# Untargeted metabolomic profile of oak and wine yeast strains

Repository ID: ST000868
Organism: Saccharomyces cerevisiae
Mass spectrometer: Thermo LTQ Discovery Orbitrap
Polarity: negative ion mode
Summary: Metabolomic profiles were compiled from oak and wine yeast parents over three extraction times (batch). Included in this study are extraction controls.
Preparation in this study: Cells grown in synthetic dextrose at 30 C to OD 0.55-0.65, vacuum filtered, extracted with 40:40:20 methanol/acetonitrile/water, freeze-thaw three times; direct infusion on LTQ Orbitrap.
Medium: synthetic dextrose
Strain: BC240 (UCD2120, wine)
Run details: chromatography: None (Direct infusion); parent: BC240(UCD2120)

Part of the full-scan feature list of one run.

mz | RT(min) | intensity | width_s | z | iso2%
241.012 | 0.10 | 5.0e4 | 8 | - | -
411.243 | 0.10 | 4.7e4 | 7 | - | -
205.036 | 0.10 | 4.4e4 | 7 | - | -
394.946 | 0.10 | 4.2e4 | 5 | - | -
316.569 | 0.10 | 2.0e4 | 5 | - | -
216.910 | 0.11 | 1.8e6 | 6 | - | -
338.989 | 0.11 | 3.7e5 | 7 | - | -
314.878 | 0.11 | 8.6e4 | 5 | - | -
174.947 | 0.11 | 6.5e4 | 7 | - | -
266.152 | 0.11 | 6.1e4 | 6 | - | -
565.048 | 0.11 | 4.6e4 | 3 | - | -
458.938 | 0.11 | 3.3e4 | 3 | - | -
307.079 | 0.11 | 3.1e4 | 6 | - | -
259.023 | 0.12 | 2.9e5 | 9 | - | -
196.924 | 0.12 | 2.8e5 | 3 | - | -
352.834 | 0.12 | 2.6e5 | 6 | - | -
218.906 | 0.12 | 1.3e5 | 6 | - | -
336.860 | 0.12 | 1.3e5 | 5 | - | -
143.047 | 0.12 | 9.4e4 | 9 | - | -
356.991 | 0.12 | 6.0e4 | 5 | - | -
354.830 | 0.12 | 5.7e4 | 4 | - | -
472.783 | 0.12 | 5.1e4 | 4 | - | -
96.961 | 0.13 | 1.4e7 | 4 | - | -
194.928 | 0.13 | 3.4e6 | 3 | - | -
79.958 | 0.13 | 1.6e6 | 6 | - | -
98.956 | 0.13 | 6.8e5 | 4 | - | -
227.202 | 0.13 | 4.7e5 | 6 | 1 | -
404.045 | 0.13 | 2.0e5 | 6 | - | -
272.089 | 0.13 | 1.0e5 | 9 | - | -
98.965 | 0.13 | 9.9e4 | 6 | - | -
241.218 | 0.13 | 9.8e4 | 7 | - | -
171.140 | 0.13 | 7.6e4 | 6 | - | -
297.244 | 0.13 | 6.9e4 | 5 | - | -
196.933 | 0.13 | 5.2e4 | 3 | - | -
269.249 | 0.13 | 4.8e4 | 5 | - | -
213.186 | 0.13 | 4.2e4 | 7 | - | -
233.883 | 0.13 | 3.2e4 | 5 | - | -
174.078 | 0.13 | 2.6e4 | 3 | - | -
255.233 | 0.14 | 1.0e6 | 8 | 1 | -
330.851 | 0.14 | 1.6e5 | 3 | - | -
299.260 | 0.14 | 1.2e5 | 9 | - | -
97.960 | 0.14 | 1.1e5 | 5 | - | -
199.171 | 0.14 | 8.3e4 | 7 | - | -
488.756 | 0.14 | 7.3e4 | 4 | - | -
266.959 | 0.14 | 6.7e4 | 3 | - | -
171.007 | 0.14 | 6.6e4 | 9 | - | -
426.025 | 0.14 | 4.6e4 | 7 | - | -
195.927 | 0.14 | 4.0e4 | 4 | - | -
450.801 | 0.14 | 3.8e4 | 4 | - | -
176.937 | 0.14 | 3.1e4 | 6 | - | -
210.089 | 0.14 | 2.9e4 | 3 | - | -
368.808 | 0.15 | 2.2e5 | 5 | - | -
234.879 | 0.15 | 1.4e5 | 7 | - | -
87.009 | 0.15 | 1.1e5 | 9 | - | -
271.229 | 0.15 | 1.1e5 | 6 | - | -
114.057 | 0.15 | 8.1e4 | 8 | - | -
495.043 | 0.15 | 7.9e4 | 7 | - | -
95.014 | 0.15 | 7.8e4 | 11 | - | -
174.938 | 0.15 | 7.6e4 | 7 | - | -
370.804 | 0.15 | 4.9e4 | 3 | - | -
251.097 | 0.15 | 4.4e4 | 13 | - | -
232.884 | 0.15 | 2.7e6 | 6 | - | -
194.937 | 0.15 | 7.0e5 | 6 | - | -
78.959 | 0.15 | 3.2e5 | 9 | - | -
254.866 | 0.15 | 1.9e5 | 10 | - | -
130.088 | 0.15 | 1.0e5 | 6 | - | -
234.883 | 0.15 | 1.0e5 | 6 | - | -
116.072 | 0.15 | 8.9e4 | 7 | - | -
253.218 | 0.15 | 7.1e4 | 6 | - | -
311.169 | 0.15 | 6.8e4 | 8 | - | -
191.020 | 0.15 | 6.3e4 | 8 | - | -
187.025 | 0.15 | 6.1e4 | 7 | - | -
250.943 | 0.15 | 3.8e4 | 5 | - | -
113.061 | 0.15 | 3.7e4 | 10 | - | -
504.730 | 0.15 | 3.7e4 | 3 | - | -
254.079 | 0.15 | 3.2e4 | 6 | - | -
272.056 | 0.16 | 4.4e5 | 6 | - | -
325.185 | 0.16 | 1.1e5 | 7 | - | -
314.980 | 0.16 | 1.0e5 | 6 | - | -
184.986 | 0.16 | 7.1e4 | 5 | - | -
392.089 | 0.16 | 6.3e4 | 4 | - | -
339.201 | 0.16 | 4.9e4 | 6 | - | -
228.100 | 0.16 | 3.1e4 | 8 | - | -
277.024 | 0.17 | 7.0e5 | 4 | 1 | -
168.991 | 0.17 | 1.2e5 | 8 | - | -
310.012 | 0.17 | 9.1e4 | 10 | - | -
229.012 | 0.17 | 8.8e4 | 9 | - | -
244.014 | 0.17 | 7.0e4 | 6 | - | -
96.963 | 0.17 | 6.4e4 | 4 | - | -
206.938 | 0.17 | 6.1e4 | 5 | - | -
129.020 | 0.17 | 6.0e4 | 8 | - | -
243.030 | 0.17 | 4.8e4 | 3 | - | -
121.030 | 0.17 | 4.4e4 | 7 | - | -
306.077 | 0.18 | 4.1e5 | 9 | - | -
406.763 | 0.18 | 6.5e4 | 6 | - | -
180.922 | 0.18 | 6.1e4 | 4 | - | -
115.004 | 0.18 | 3.8e4 | 9 | - | -
269.213 | 0.18 | 3.3e4 | 8 | - | -
101.025 | 0.19 | 4.7e5 | 9 | - | -
128.036 | 0.19 | 3.8e5 | 11 | - | -
277.034 | 0.19 | 2.6e5 | 7 | - | -
270.840 | 0.19 | 1.7e5 | 6 | - | -
450.903 | 0.19 | 1.7e5 | 5 | - | -
85.030 | 0.19 | 1.5e5 | 11 | - | -
88.041 | 0.19 | 1.2e5 | 8 | - | -
390.790 | 0.19 | 9.4e4 | 7 | - | -
434.930 | 0.19 | 9.4e4 | 9 | - | -
115.041 | 0.19 | 9.0e4 | 11 | - | -
224.948 | 0.19 | 6.6e4 | 5 | - | -
320.068 | 0.19 | 3.5e4 | 2 | - | -
113.025 | 0.19 | 4.7e5 | 9 | - | -
102.056 | 0.19 | 4.6e5 | 10 | - | -
321.064 | 0.19 | 1.4e5 | 3 | - | -
335.080 | 0.19 | 1.0e5 | 3 | - | -
246.067 | 0.19 | 9.2e4 | 4 | - | -
227.141 | 0.19 | 8.1e4 | 11 | - | -
555.156 | 0.19 | 8.0e4 | 2 | - | -
133.015 | 0.19 | 4.9e4 | 3 | - | -
428.746 | 0.19 | 4.5e4 | 3 | - | -
66.085 | 0.19 | 2.6e4 | 15 | - | -
367.106 | 0.20 | 2.6e6 | 5 | 1 | 3
131.083 | 0.20 | 7.9e5 | 12 | 1 | -
366.110 | 0.20 | 5.8e5 | 5 | - | -
247.064 | 0.20 | 3.6e5 | 4 | - | -
187.042 | 0.20 | 1.9e5 | 4 | - | -
218.878 | 0.20 | 1.4e5 | 6 | - | -
277.074 | 0.20 | 1.3e5 | 4 | - | -
292.822 | 0.20 | 1.1e5 | 9 | - | -
326.110 | 0.20 | 1.0e5 | 4 | - | -
157.032 | 0.20 | 1.0e5 | 4 | - | -
205.053 | 0.20 | 9.5e4 | 3 | - | -
398.942 | 0.20 | 9.4e4 | 4 | - | -
280.986 | 0.20 | 8.9e4 | 8 | - | -
308.796 | 0.20 | 8.1e4 | 5 | - | -
130.088 | 0.20 | 6.4e4 | 4 | - | -
85.011 | 0.20 | 6.2e4 | 3 | - | -
318.942 | 0.20 | 5.9e4 | 3 | - | -
243.039 | 0.20 | 4.7e4 | 4 | - | -
186.046 | 0.20 | 3.9e4 | 3 | - | -
412.957 | 0.20 | 3.9e4 | 6 | - | -
488.860 | 0.20 | 3.7e4 | 3 | - | -
308.088 | 0.20 | 3.5e4 | 4 | - | -
144.067 | 0.20 | 2.6e4 | 6 | - | -
146.046 | 0.21 | 2.1e6 | 7 | 1 | -
145.062 | 0.21 | 1.7e6 | 10 | 1 | -
174.089 | 0.21 | 7.1e5 | 11 | 1 | -
132.031 | 0.21 | 4.5e5 | 5 | - | -
325.126 | 0.21 | 4.4e5 | 4 | - | -
215.033 | 0.21 | 2.3e5 | 3 | - | -
71.014 | 0.21 | 2.0e5 | 10 | - | -
184.002 | 0.21 | 1.9e5 | 7 | - | -
161.046 | 0.21 | 1.6e5 | 8 | - | -
354.152 | 0.21 | 1.6e5 | 4 | - | -
319.926 | 0.21 | 1.5e5 | 4 | - | -
59.014 | 0.21 | 1.5e5 | 12 | - | -
202.904 | 0.21 | 1.4e5 | 7 | - | -
127.052 | 0.21 | 1.3e5 | 12 | - | -
344.033 | 0.21 | 1.3e5 | 7 | - | -
303.952 | 0.21 | 1.1e5 | 6 | - | -
376.945 | 0.21 | 1.0e5 | 12 | - | -
281.970 | 0.21 | 9.4e4 | 7 | - | -
188.057 | 0.21 | 9.2e4 | 4 | - | -
267.964 | 0.21 | 8.1e4 | 6 | - | -
180.931 | 0.21 | 7.9e4 | 6 | - | -
154.063 | 0.21 | 7.1e4 | 8 | - | -
217.030 | 0.21 | 6.9e4 | 4 | - | -
276.848 | 0.21 | 6.7e4 | 11 | - | -
302.968 | 0.21 | 4.9e4 | 9 | - | -
118.943 | 0.21 | 4.1e4 | 14 | - | -
472.885 | 0.21 | 4.0e4 | 3 | - | -
270.849 | 0.21 | 3.9e4 | 14 | - | -
179.057 | 0.22 | 8.1e5 | 7 | 1 | -
89.025 | 0.22 | 3.9e5 | 12 | - | -
359.120 | 0.22 | 3.6e5 | 4 | 1 | -
143.036 | 0.22 | 1.5e5 | 9 | - | -
119.035 | 0.22 | 1.4e5 | 11 | - | -
251.990 | 0.22 | 8.2e4 | 7 | - | -
194.947 | 0.22 | 7.1e4 | 8 | - | -
186.930 | 0.22 | 4.5e4 | 4 | - | -
114.028 | 0.22 | 3.1e4 | 4 | - | -
118.051 | 0.23 | 1.3e5 | 10 | - | -
280.995 | 0.23 | 6.4e4 | 5 | - | -
127.021 | 0.23 | 4.2e4 | 5 | - | -
217.053 | 0.23 | 4.1e4 | 3 | - | -
215.104 | 0.23 | 4.1e4 | 5 | - | -
154.976 | 0.23 | 2.7e4 | 4 | - | -
307.085 | 0.23 | 3.1e5 | 4 | - | -
104.036 | 0.23 | 8.7e4 | 7 | - | -
173.094 | 0.23 | 6.8e4 | 10 | - | -
341.908 | 0.23 | 5.9e4 | 6 | - | -
306.088 | 0.23 | 5.1e4 | 5 | - | -
302.839 | 0.23 | 4.2e4 | 6 | - | -
118.981 | 0.23 | 4.1e4 | 4 | - | -
357.881 | 0.23 | 3.5e4 | 4 | - | -
314.896 | 0.23 | 3.2e4 | 5 | - | -
258.051 | 0.23 | 2.3e4 | 3 | - | -
173.105 | 0.24 | 1.3e5 | 22 | - | -
168.028 | 0.24 | 1.3e5 | 10 | - | -
283.030 | 0.24 | 9.2e4 | 7 | - | -
134.917 | 0.24 | 8.1e4 | 13 | - | -
281.979 | 0.24 | 6.4e4 | 8 | - | -
485.774 | 0.24 | 5.0e4 | 5 | - | -
131.035 | 0.24 | 5.0e4 | 12 | - | -
149.046 | 0.24 | 4.1e4 | 3 | - | -
265.021 | 0.24 | 3.9e4 | 4 | - | -
128.960 | 0.25 | 1.8e5 | 11 | - | -
382.967 | 0.25 | 6.1e4 | 6 | - | -
300.881 | 0.25 | 5.5e4 | 8 | - | -
699.517 | 0.25 | 4.4e4 | 8 | - | -
142.976 | 0.26 | 1.9e5 | 12 | - | -
156.991 | 0.26 | 1.1e5 | 11 | - | -
225.062 | 0.26 | 8.0e4 | 6 | - | -
229.023 | 0.26 | 6.1e4 | 7 | - | -
286.865 | 0.26 | 5.0e4 | 6 | - | -
183.018 | 0.26 | 4.6e4 | 9 | - | -
213.050 | 0.26 | 4.3e4 | 5 | - | -
196.907 | 0.26 | 3.6e4 | 9 | - | -
196.859 | 0.26 | 2.2e4 | 3 | - | -
281.108 | 0.27 | 1.1e5 | 7 | - | -
282.252 | 0.27 | 3.6e4 | 3 | - | -
336.962 | 0.27 | 2.7e4 | 7 | - | -
356.898 | 0.27 | 2.5e4 | 3 | - | -
216.125 | 0.28 | 4.4e4 | 13 | - | -
143.108 | 0.28 | 2.6e4 | 6 | - | -
167.044 | 0.28 | 5.8e4 | 7 | - | -
143.012 | 0.29 | 6.7e4 | 12 | - | -
147.068 | 0.29 | 5.6e4 | 10 | - | -
346.838 | 0.29 | 4.1e4 | 7 | - | -
783.307 | 0.30 | 4.4e4 | 18 | - | -
250.898 | 0.30 | 3.6e4 | 5 | - | -
330.864 | 0.31 | 5.5e4 | 7 | - | -
264.914 | 0.31 | 4.7e4 | 12 | - | -
269.249 | 0.31 | 2.1e4 | 4 | - | -
100.965 | 0.32 | 3.2e4 | 5 | - | -
236.862 | 0.32 | 1.7e5 | 6 | - | -
160.950 | 0.32 | 8.4e4 | 5 | - | -
145.099 | 0.32 | 5.4e4 | 18 | - | -
158.971 | 0.32 | 4.1e4 | 4 | - | -
276.854 | 0.32 | 4.1e4 | 5 | - | -
192.958 | 0.32 | 3.4e4 | 3 | - | -
230.914 | 0.32 | 3.3e4 | 3 | - | -
290.871 | 0.32 | 2.6e4 | 2 | - | -
220.888 | 0.33 | 3.1e5 | 9 | - | -
210.914 | 0.33 | 1.0e5 | 14 | - | -
260.880 | 0.33 | 7.5e4 | 7 | - | -
304.849 | 0.33 | 7.1e4 | 8 | - | -
254.875 | 0.33 | 6.6e4 | 13 | - | -
222.903 | 0.33 | 6.1e4 | 10 | - | -
236.919 | 0.33 | 6.0e4 | 12 | - | -
270.881 | 0.33 | 4.8e4 | 13 | - | -
256.920 | 0.33 | 4.7e4 | 12 | - | -
178.942 | 0.33 | 4.0e4 | 7 | - | -
166.937 | 0.33 | 3.7e4 | 14 | - | -
320.844 | 0.33 | 3.5e4 | 4 | - | -
342.826 | 0.33 | 3.4e4 | 6 | - | -
99.007 | 0.33 | 3.3e4 | 7 | - | -
278.930 | 0.33 | 3.2e4 | 4 | - | -
250.145 | 0.33 | 2.8e4 | 4 | - | -
264.950 | 0.34 | 9.9e4 | 8 | - | -
116.960 | 0.34 | 5.2e4 | 10 | - | -
115.017 | 0.34 | 4.3e4 | 4 | - | -
294.876 | 0.34 | 4.2e4 | 8 | - | -
222.886 | 0.34 | 3.9e4 | 6 | - | -
302.927 | 0.34 | 3.1e4 | 2 | - | -
144.955 | 0.34 | 3.0e4 | 6 | - | -
134.974 | 0.34 | 2.8e4 | 2 | - | -
264.161 | 0.34 | 2.5e4 | 4 | - | -
318.865 | 0.35 | 5.4e4 | 11 | - | -
84.991 | 0.35 | 3.3e4 | 3 | - | -
216.898 | 0.35 | 2.4e4 | 3 | - | -
114.981 | 0.35 | 2.4e4 | 4 | - | -
192.994 | 0.36 | 9.2e4 | 7 | - | -
288.875 | 0.36 | 7.1e4 | 6 | - | -
157.064 | 0.36 | 4.7e4 | 13 | - | -
278.902 | 0.36 | 4.6e4 | 12 | - | -
280.924 | 0.36 | 4.4e4 | 6 | - | -
302.891 | 0.36 | 7.1e4 | 11 | - | -
159.007 | 0.36 | 4.9e4 | 8 | - | -
278.966 | 0.36 | 4.6e4 | 11 | - | -
157.124 | 0.36 | 2.7e4 | 5 | - | -
195.826 | 0.37 | 6.2e4 | 5 | - | -
282.253 | 0.37 | 3.4e4 | 7 | - | -
304.870 | 0.37 | 2.3e4 | 4 | - | -
316.886 | 0.38 | 4.5e4 | 9 | - | -
192.904 | 0.39 | 4.5e4 | 7 | - | -
200.924 | 0.39 | 3.8e4 | 9 | - | -
214.940 | 0.40 | 5.0e4 | 3 | - | -
143.108 | 0.40 | 3.6e4 | 11 | - | -
292.917 | 0.40 | 3.3e4 | 12 | - | -
176.984 | 0.40 | 3.0e4 | 6 | - | -
274.881 | 0.41 | 2.9e4 | 3 | - | -
699.476 | 0.42 | 4.3e4 | 4 | - | -
783.308 | 0.42 | 3.9e4 | 5 | - | -
220.945 | 0.43 | 4.6e4 | 17 | - | -
317.161 | 0.43 | 3.2e4 | 7 | - | -
262.955 | 0.44 | 3.7e4 | 3 | - | -
326.852 | 0.45 | 5.7e4 | 8 | - | -
115.017 | 0.45 | 4.7e4 | 4 | - | -
172.929 | 0.45 | 4.2e4 | 11 | - | -
330.864 | 0.45 | 2.7e4 | 7 | - | -
138.942 | 0.45 | 4.7e4 | 10 | - | -
248.940 | 0.45 | 4.1e4 | 18 | - | -
214.976 | 0.45 | 3.6e4 | 9 | - | -
180.953 | 0.45 | 3.3e4 | 13 | - | -
439.274 | 0.45 | 3.1e4 | 3 | - | -
206.929 | 0.46 | 5.6e4 | 24 | - | -
162.968 | 0.48 | 2.7e4 | 10 | - | -
253.217 | 0.48 | 2.2e4 | 4 | - | -
195.829 | 0.50 | 6.3e4 | 10 | - | -
680.286 | 0.50 | 5.0e4 | 4 | - | -
182.932 | 0.50 | 3.8e4 | 4 | - | -
282.252 | 0.50 | 3.3e4 | 3 | - | -
157.124 | 0.52 | 3.7e4 | 16 | - | -
279.164 | 0.53 | 3.3e4 | 4 | - | -
439.274 | 0.54 | 4.8e4 | 4 | - | -
95.981 | 0.55 | 2.9e4 | 5 | - | -
164.979 | 0.56 | 3.9e4 | 2 | - | -
485.746 | 0.58 | 4.8e4 | 3 | - | -
195.087 | 0.58 | 4.2e4 | 16 | - | -
214.940 | 0.58 | 2.5e4 | 3 | - | -
196.908 | 0.59 | 3.0e4 | 12 | - | -
195.842 | 0.59 | 2.6e4 | 4 | - | -
156.956 | 0.61 | 2.9e4 | 5 | - | -
238.901 | 0.63 | 5.9e4 | 13 | - | -
485.740 | 0.63 | 4.9e4 | 2 | - | -
195.838 | 0.63 | 4.8e4 | 9 | - | -
139.007 | 0.63 | 4.1e4 | 3 | - | -
356.870 | 0.63 | 3.0e4 | 3 | - | -
111.009 | 0.64 | 3.5e4 | 5 | - | -
180.953 | 0.64 | 2.9e4 | 4 | - | -
316.880 | 0.65 | 3.2e4 | 4 | - | -
316.642 | 0.65 | 2.2e4 | 3 | - | -
195.832 | 0.66 | 6.4e4 | 9 | - | -
783.322 | 0.66 | 4.3e4 | 16 | - | -
321.211 | 0.67 | 3.3e4 | 10 | - | -
216.005 | 0.67 | 3.2e4 | 4 | - | -
250.145 | 0.67 | 2.6e4 | 7 | - | -
